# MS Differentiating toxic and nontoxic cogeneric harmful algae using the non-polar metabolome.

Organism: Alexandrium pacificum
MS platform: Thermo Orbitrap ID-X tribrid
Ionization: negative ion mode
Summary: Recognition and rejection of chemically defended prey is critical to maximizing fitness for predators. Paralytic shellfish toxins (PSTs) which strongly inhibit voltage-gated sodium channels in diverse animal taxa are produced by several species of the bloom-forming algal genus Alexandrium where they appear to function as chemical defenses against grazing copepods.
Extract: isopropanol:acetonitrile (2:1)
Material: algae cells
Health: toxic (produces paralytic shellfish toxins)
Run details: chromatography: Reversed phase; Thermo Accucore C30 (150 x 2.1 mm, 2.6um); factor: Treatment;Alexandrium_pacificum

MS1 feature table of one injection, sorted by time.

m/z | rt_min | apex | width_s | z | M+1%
705.640 | 4.84 | 3.6e5 | 14 | - | -
689.500 | 4.84 | 3.5e5 | 6 | 1 | 40
637.461 | 4.84 | 2.1e5 | 4 | 1 | 35
721.635 | 4.84 | 1.9e5 | 8 | - | -
844.571 | 4.84 | 1.9e5 | 6 | 1 | 48
649.460 | 4.84 | 1.8e5 | 6 | - | -
1275.958 | 4.84 | 1.7e5 | 6 | - | -
738.572 | 4.84 | 1.5e5 | 7 | - | -
731.538 | 4.84 | 1.4e5 | 4 | - | -
771.484 | 4.86 | 2.8e5 | 4 | 1 | 49
729.531 | 4.87 | 8.0e5 | 4 | 1 | 49
825.565 | 4.87 | 3.5e5 | 5 | 1 | 43
845.688 | 4.87 | 3.0e5 | 6 | 1 | 82
677.515 | 4.87 | 1.7e5 | 4 | 1 | 51
405.017 | 4.87 | 1.6e5 | 29 | - | -
903.582 | 4.88 | 7.6e5 | 4 | 1 | 43
829.544 | 4.88 | 3.8e5 | 4 | 1 | 48
785.536 | 4.88 | 3.0e5 | 5 | 1 | 48
775.508 | 4.88 | 2.0e5 | 6 | - | -
1301.974 | 4.88 | 1.8e5 | 3 | 1 | 88
750.529 | 4.92 | 8.8e5 | 5 | 1 | 42
159.975 | 4.93 | 3.5e5 | 7 | - | -
156.981 | 4.93 | 1.5e5 | 7 | - | -
810.276 | 4.94 | 5.6e5 | 6 | 1 | 52
991.631 | 4.94 | 1.6e5 | 16 | - | -
624.520 | 4.95 | 3.9e5 | 4 | 1 | 40
625.552 | 4.95 | 3.3e5 | 4 | 1 | 45
715.496 | 4.96 | 1.5e5 | 6 | - | -
721.468 | 4.96 | 1.4e5 | 7 | 1 | 52
652.484 | 4.96 | 6.7e5 | 4 | - | -
627.464 | 4.96 | 3.2e5 | 5 | 1 | 37
666.531 | 4.96 | 2.1e5 | 5 | 1 | 39
1201.942 | 4.96 | 1.9e5 | 3 | 1 | 72
992.635 | 4.96 | 1.6e5 | 6 | 1 | 38
609.473 | 4.96 | 1.4e5 | 3 | - | -
673.460 | 4.97 | 2.5e5 | 5 | 1 | 53
699.476 | 4.98 | 5.0e5 | 6 | 1 | 51
870.548 | 4.98 | 2.1e5 | 5 | 1 | 69
692.547 | 4.98 | 2.1e5 | 4 | 1 | 40
830.637 | 4.98 | 1.8e5 | 4 | 1 | 55
654.531 | 4.98 | 1.5e5 | 5 | 1 | 38
855.537 | 4.99 | 5.2e5 | 6 | 1 | 56
709.505 | 4.99 | 4.4e5 | 7 | 1 | 56
791.652 | 4.99 | 3.0e5 | 6 | 1 | 63
580.494 | 5.00 | 1.0e6 | 5 | 1 | 39
683.489 | 5.00 | 2.8e5 | 8 | 1 | 43
693.640 | 5.00 | 2.6e5 | 20 | - | -
843.672 | 5.00 | 2.1e5 | 7 | - | -
703.563 | 5.00 | 2.0e5 | 6 | 1 | 53
923.525 | 5.00 | 1.7e5 | 6 | 1 | 49
752.516 | 5.02 | 3.0e5 | 6 | - | -
823.482 | 5.02 | 1.8e5 | 5 | - | -
955.667 | 5.03 | 3.8e5 | 5 | 1 | 83
650.617 | 5.04 | 3.1e5 | 12 | 1 | 29
563.504 | 5.05 | 4.7e5 | 8 | 1 | 36
663.629 | 5.05 | 4.6e5 | 8 | 1 | 49
726.500 | 5.05 | 3.3e5 | 6 | - | -
606.510 | 5.05 | 2.6e5 | 5 | 1 | 52
680.628 | 5.05 | 2.2e5 | 19 | - | -
741.564 | 5.05 | 1.9e5 | 5 | - | -
507.479 | 5.06 | 2.8e5 | 10 | - | -
814.561 | 5.06 | 2.8e5 | 4 | 1 | 55
739.516 | 5.06 | 2.3e5 | 10 | 1 | 50
651.568 | 5.06 | 1.8e5 | 6 | - | -
1149.365 | 5.06 | 1.6e5 | 4 | - | -
674.536 | 5.06 | 1.4e5 | 6 | 1 | 65
767.579 | 5.07 | 4.6e5 | 7 | - | -
661.614 | 5.07 | 4.5e5 | 9 | 1 | 46
706.563 | 5.07 | 3.0e5 | 5 | 1 | 61
1009.699 | 5.07 | 1.7e5 | 7 | 1 | 58
795.484 | 5.07 | 1.5e5 | 5 | 1 | 39
879.636 | 5.07 | 1.4e5 | 5 | 1 | 52
999.535 | 5.07 | 1.4e5 | 5 | 1 | 88
831.578 | 5.07 | 1.4e5 | 4 | 1 | 60
655.515 | 5.08 | 5.5e5 | 4 | 1 | 42
716.524 | 5.08 | 5.3e5 | 7 | - | -
681.531 | 5.08 | 3.3e5 | 5 | - | -
649.460 | 5.08 | 1.6e5 | 2 | - | -
659.489 | 5.08 | 6.9e5 | 4 | - | -
677.584 | 5.08 | 4.7e5 | 6 | 1 | 58
1301.974 | 5.08 | 3.5e5 | 4 | 1 | 87
493.463 | 5.08 | 2.6e5 | 4 | 1 | 28
773.467 | 5.08 | 1.7e5 | 6 | - | -
635.598 | 5.09 | 8.9e5 | 6 | 1 | 43
605.587 | 5.09 | 5.9e5 | 5 | 1 | 40
675.629 | 5.09 | 2.2e5 | 9 | - | -
768.583 | 5.09 | 2.2e5 | 6 | - | -
755.547 | 5.09 | 1.8e5 | 4 | 1 | 49
770.487 | 5.09 | 1.7e5 | 6 | - | -
1005.683 | 5.10 | 7.5e5 | 4 | 1 | 80
771.484 | 5.10 | 5.5e5 | 6 | 1 | 47
818.592 | 5.10 | 3.2e5 | 4 | 1 | 42
248.961 | 5.10 | 3.0e5 | 9 | - | -
717.527 | 5.10 | 2.3e5 | 6 | - | -
698.540 | 5.10 | 1.9e5 | 4 | 1 | 49
682.534 | 5.10 | 1.4e5 | 5 | - | -
801.565 | 5.11 | 8.9e5 | 4 | 1 | 37
1173.292 | 5.11 | 7.0e5 | 4 | 1 | 117
703.599 | 5.11 | 3.4e5 | 6 | 1 | 47
345.104 | 5.11 | 2.3e5 | 19 | - | -
607.603 | 5.11 | 2.0e5 | 4 | 1 | 36
651.520 | 5.11 | 1.8e5 | 3 | - | -
639.484 | 5.12 | 6.5e5 | 9 | 1 | 36
789.625 | 5.12 | 2.6e5 | 8 | 1 | 59
685.505 | 5.12 | 1.5e5 | 6 | - | -
844.607 | 5.13 | 3.2e5 | 5 | 1 | 56
728.516 | 5.13 | 2.1e5 | 6 | - | -
793.595 | 5.13 | 1.8e5 | 6 | 1 | 42
259.002 | 5.13 | 1.4e5 | 13 | - | -
729.512 | 5.15 | 8.7e5 | 6 | 1 | 54
779.652 | 5.16 | 6.3e5 | 5 | 1 | 43
323.013 | 5.16 | 1.6e5 | 7 | - | -
774.465 | 5.17 | 4.0e5 | 4 | 1 | 46
728.475 | 5.17 | 2.6e5 | 4 | 1 | 42
437.023 | 5.17 | 1.4e5 | 44 | - | -
805.668 | 5.19 | 8.4e5 | 4 | 1 | 43
686.503 | 5.19 | 5.5e5 | 7 | 1 | 43
855.559 | 5.19 | 2.2e5 | 5 | 1 | 74
1080.698 | 5.19 | 1.9e5 | 5 | 1 | 54
721.468 | 5.19 | 1.9e5 | 3 | - | -
811.552 | 5.19 | 1.8e5 | 6 | 1 | 64
800.481 | 5.19 | 1.6e5 | 3 | - | -
308.998 | 5.19 | 1.4e5 | 41 | - | -
759.550 | 5.19 | 1.4e5 | 4 | 1 | 44
653.480 | 5.20 | 6.8e5 | 4 | 1 | 43
613.331 | 5.20 | 1.8e5 | 4 | 2 | 44
373.010 | 5.20 | 1.7e5 | 11 | - | -
469.030 | 5.20 | 1.5e5 | 28 | - | -
1067.627 | 5.20 | 1.4e5 | 4 | 1 | 64
1227.670 | 5.20 | 5.4e5 | 5 | 1 | 71
627.464 | 5.20 | 5.0e5 | 4 | 1 | 42
831.572 | 5.20 | 1.9e5 | 3 | - | -
652.484 | 5.20 | 1.6e5 | 4 | - | -
649.513 | 5.21 | 2.4e5 | 6 | 1 | 39
753.555 | 5.21 | 2.1e5 | 4 | 1 | 56
1436.166 | 5.21 | 1.8e5 | 3 | 1 | 82
785.566 | 5.22 | 7.7e5 | 5 | 1 | 39
749.534 | 5.22 | 4.4e5 | 5 | 1 | 41
584.525 | 5.22 | 3.6e5 | 5 | 1 | 46
695.503 | 5.22 | 3.5e5 | 5 | 1 | 43
853.554 | 5.22 | 2.3e5 | 5 | 1 | 55
642.531 | 5.23 | 1.0e6 | 4 | 1 | 41
719.656 | 5.23 | 5.2e5 | 19 | 1 | 52
627.465 | 5.23 | 3.5e5 | 2 | - | -
571.497 | 5.23 | 3.2e5 | 4 | 1 | 43
777.698 | 5.23 | 2.3e5 | 21 | 1 | 60
800.553 | 5.23 | 1.8e5 | 4 | - | -
731.594 | 5.23 | 1.6e5 | 4 | 1 | 59
537.490 | 5.24 | 3.4e5 | 9 | 1 | 43
577.520 | 5.24 | 3.3e5 | 7 | 1 | 40
1253.974 | 5.25 | 7.7e5 | 6 | 1 | 91
1066.655 | 5.25 | 6.2e5 | 4 | 1 | 76
1093.477 | 5.25 | 3.2e5 | 5 | 1 | 73
705.640 | 5.25 | 3.0e5 | 20 | - | -
1252.977 | 5.25 | 2.9e5 | 6 | - | -
509.495 | 5.25 | 2.7e5 | 8 | 1 | 41
983.539 | 5.25 | 2.4e5 | 6 | 1 | 80
748.487 | 5.25 | 2.1e5 | 7 | - | -
1115.609 | 5.25 | 1.7e5 | 3 | 1 | 83
565.520 | 5.25 | 1.6e5 | 7 | 1 | 54
843.537 | 5.25 | 1.4e5 | 4 | - | -
1279.973 | 5.26 | 5.5e5 | 4 | 1 | 71
855.636 | 5.26 | 4.2e5 | 4 | 1 | 74
507.479 | 5.26 | 3.8e5 | 5 | 1 | 36
1225.981 | 5.26 | 3.7e5 | 4 | 1 | 74
625.460 | 5.26 | 3.1e5 | 4 | 1 | 51
653.500 | 5.26 | 3.0e5 | 3 | 1 | 49
667.515 | 5.26 | 2.7e5 | 4 | - | -
523.511 | 5.26 | 2.6e5 | 5 | 1 | 36
248.961 | 5.26 | 2.0e5 | 4 | - | -
746.487 | 5.26 | 1.6e5 | 7 | - | -
993.647 | 5.26 | 1.6e5 | 15 | 1 | 66
622.541 | 5.27 | 4.4e5 | 4 | 1 | 49
858.548 | 5.27 | 3.7e5 | 5 | 1 | 50
563.504 | 5.27 | 3.1e5 | 4 | 1 | 43
606.591 | 5.27 | 2.1e5 | 20 | - | -
791.641 | 5.27 | 1.8e5 | 9 | 1 | 62
736.535 | 5.28 | 9.9e5 | 5 | 1 | 46
255.233 | 5.28 | 2.6e5 | 4 | - | -
706.563 | 5.28 | 2.5e5 | 4 | 1 | 60
1490.057 | 5.28 | 2.3e5 | 3 | 1 | 105
580.494 | 5.28 | 1.5e5 | 4 | - | -
658.518 | 5.29 | 8.4e5 | 5 | 1 | 41
747.484 | 5.29 | 5.9e5 | 6 | - | -
923.641 | 5.29 | 1.9e5 | 4 | 1 | 86
685.537 | 5.29 | 1.9e5 | 6 | 1 | 62
782.525 | 5.30 | 9.5e5 | 6 | 1 | 44
1577.079 | 5.30 | 5.6e5 | 4 | 1 | 103
943.501 | 5.30 | 3.4e5 | 6 | 1 | 59
1699.092 | 5.30 | 3.0e5 | 4 | 1 | 98
173.435 | 5.30 | 2.2e5 | 11 | - | -
628.552 | 5.31 | 3.5e5 | 7 | 1 | 40
1021.516 | 5.32 | 8.8e5 | 5 | 1 | 69
951.514 | 5.32 | 3.5e5 | 7 | 1 | 63
705.512 | 5.32 | 8.6e5 | 4 | 1 | 46
1725.108 | 5.32 | 6.2e5 | 3 | 1 | 150
1570.036 | 5.32 | 3.7e5 | 3 | 1 | 95
1132.825 | 5.32 | 2.5e5 | 6 | 1 | 72
1067.507 | 5.32 | 2.3e5 | 3 | 1 | 49
704.515 | 5.32 | 2.2e5 | 4 | - | -
